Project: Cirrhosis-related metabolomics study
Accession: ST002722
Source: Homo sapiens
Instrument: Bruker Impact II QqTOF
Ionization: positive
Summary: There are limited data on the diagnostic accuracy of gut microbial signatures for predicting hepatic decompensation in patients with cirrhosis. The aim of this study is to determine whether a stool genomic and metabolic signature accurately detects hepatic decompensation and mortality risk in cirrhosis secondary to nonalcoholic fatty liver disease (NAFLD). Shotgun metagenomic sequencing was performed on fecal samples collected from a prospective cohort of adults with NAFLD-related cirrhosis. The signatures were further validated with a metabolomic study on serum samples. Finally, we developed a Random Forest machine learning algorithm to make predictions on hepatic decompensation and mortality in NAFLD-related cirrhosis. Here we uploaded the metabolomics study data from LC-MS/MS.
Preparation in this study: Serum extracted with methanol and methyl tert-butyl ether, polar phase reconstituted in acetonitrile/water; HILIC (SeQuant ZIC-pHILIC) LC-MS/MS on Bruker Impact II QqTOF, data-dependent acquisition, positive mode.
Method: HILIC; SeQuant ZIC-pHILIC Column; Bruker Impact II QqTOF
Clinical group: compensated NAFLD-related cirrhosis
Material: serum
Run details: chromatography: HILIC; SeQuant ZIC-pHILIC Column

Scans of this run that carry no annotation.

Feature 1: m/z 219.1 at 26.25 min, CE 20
mzs: [99.0,117.0]
intensities: [100,25]

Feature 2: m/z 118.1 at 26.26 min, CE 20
mzs: [118.1]
intensities: [100]

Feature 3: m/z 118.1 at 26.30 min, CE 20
mzs: [118.1]
intensities: [100]

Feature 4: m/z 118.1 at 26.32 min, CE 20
mzs: [118.1]
intensities: [100]

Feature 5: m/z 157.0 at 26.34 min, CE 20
mzs: [99.0]
intensities: [100]

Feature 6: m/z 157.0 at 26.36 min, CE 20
mzs: [99.0]
intensities: [100]

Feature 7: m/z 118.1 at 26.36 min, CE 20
mzs: [118.1]
intensities: [100]

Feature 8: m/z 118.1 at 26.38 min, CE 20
mzs: [118.1]
intensities: [100]

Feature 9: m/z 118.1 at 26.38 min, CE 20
mzs: [118.1,72.1]
intensities: [100,41]

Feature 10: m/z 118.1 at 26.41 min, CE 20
mzs: [118.1]
intensities: [100]

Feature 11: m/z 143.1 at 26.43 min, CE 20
mzs: [83.0]
intensities: [100]

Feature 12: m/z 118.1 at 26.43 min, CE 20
mzs: [118.1]
intensities: [100]

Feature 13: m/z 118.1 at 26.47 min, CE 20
mzs: [118.1]
intensities: [100]

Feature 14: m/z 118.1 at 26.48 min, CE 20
mzs: [118.1]
intensities: [100]

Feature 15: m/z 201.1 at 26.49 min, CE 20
mzs: [101.0,119.0,137.0]
intensities: [100,97,61]

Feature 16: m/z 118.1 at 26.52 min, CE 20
mzs: [118.1]
intensities: [100]

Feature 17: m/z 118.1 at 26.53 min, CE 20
mzs: [118.1]
intensities: [100]

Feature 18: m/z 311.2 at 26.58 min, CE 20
mzs: [311.2]
intensities: [100]

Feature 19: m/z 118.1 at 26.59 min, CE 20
mzs: [118.1]
intensities: [100]

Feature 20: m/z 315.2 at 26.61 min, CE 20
mzs: [315.2]
intensities: [100]

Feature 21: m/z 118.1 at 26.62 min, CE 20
mzs: [118.1]
intensities: [100]

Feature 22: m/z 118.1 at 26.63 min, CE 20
mzs: [118.1]
intensities: [100]

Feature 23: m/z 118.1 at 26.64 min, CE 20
mzs: [118.1]
intensities: [100]

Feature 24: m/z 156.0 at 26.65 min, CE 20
mzs: [99.0]
intensities: [100]

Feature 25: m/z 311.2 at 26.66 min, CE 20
mzs: [311.2]
intensities: [100]

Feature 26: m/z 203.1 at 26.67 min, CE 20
mzs: [119.0,101.0]
intensities: [100,87]

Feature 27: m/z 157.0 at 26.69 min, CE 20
mzs: [99.0]
intensities: [100]

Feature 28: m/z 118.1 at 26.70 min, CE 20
mzs: [118.1,72.1]
intensities: [100,46]

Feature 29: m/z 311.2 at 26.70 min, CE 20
mzs: [311.2]
intensities: [100]

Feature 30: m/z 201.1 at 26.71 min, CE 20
mzs: [101.0,119.0]
intensities: [100,78]

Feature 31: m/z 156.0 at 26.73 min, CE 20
mzs: [99.0]
intensities: [100]

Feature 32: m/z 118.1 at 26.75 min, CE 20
mzs: [118.1]
intensities: [100]

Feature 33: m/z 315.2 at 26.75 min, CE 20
mzs: [315.2]
intensities: [100]

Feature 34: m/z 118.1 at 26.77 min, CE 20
mzs: [118.1]
intensities: [100]

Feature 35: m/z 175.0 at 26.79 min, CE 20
mzs: [118.1]
intensities: [100]

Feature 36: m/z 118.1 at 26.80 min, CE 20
mzs: [118.1]
intensities: [100]

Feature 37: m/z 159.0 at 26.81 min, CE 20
mzs: [99.0]
intensities: [100]

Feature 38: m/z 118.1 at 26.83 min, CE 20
mzs: [118.1]
intensities: [100]

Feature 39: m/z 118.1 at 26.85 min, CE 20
mzs: [118.1]
intensities: [100]

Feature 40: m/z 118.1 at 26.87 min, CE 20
mzs: [118.1]
intensities: [100]

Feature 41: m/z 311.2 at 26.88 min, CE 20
mzs: [311.2]
intensities: [100]

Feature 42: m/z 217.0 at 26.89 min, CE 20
mzs: [99.0,117.0]
intensities: [100,43]

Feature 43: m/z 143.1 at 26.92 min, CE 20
mzs: [83.0]
intensities: [100]

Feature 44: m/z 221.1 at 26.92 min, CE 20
mzs: [99.0]
intensities: [100]

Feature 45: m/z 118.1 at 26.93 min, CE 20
mzs: [118.1]
intensities: [100]

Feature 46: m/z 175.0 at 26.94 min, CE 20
mzs: [118.1]
intensities: [100]

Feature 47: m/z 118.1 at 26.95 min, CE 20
mzs: [118.1]
intensities: [100]

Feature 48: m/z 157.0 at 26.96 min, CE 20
mzs: [99.0]
intensities: [100]

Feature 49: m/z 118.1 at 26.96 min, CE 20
mzs: [118.1]
intensities: [100]

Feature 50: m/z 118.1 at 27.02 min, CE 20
mzs: [118.1]
intensities: [100]

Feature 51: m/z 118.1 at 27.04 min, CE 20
mzs: [118.1]
intensities: [100]
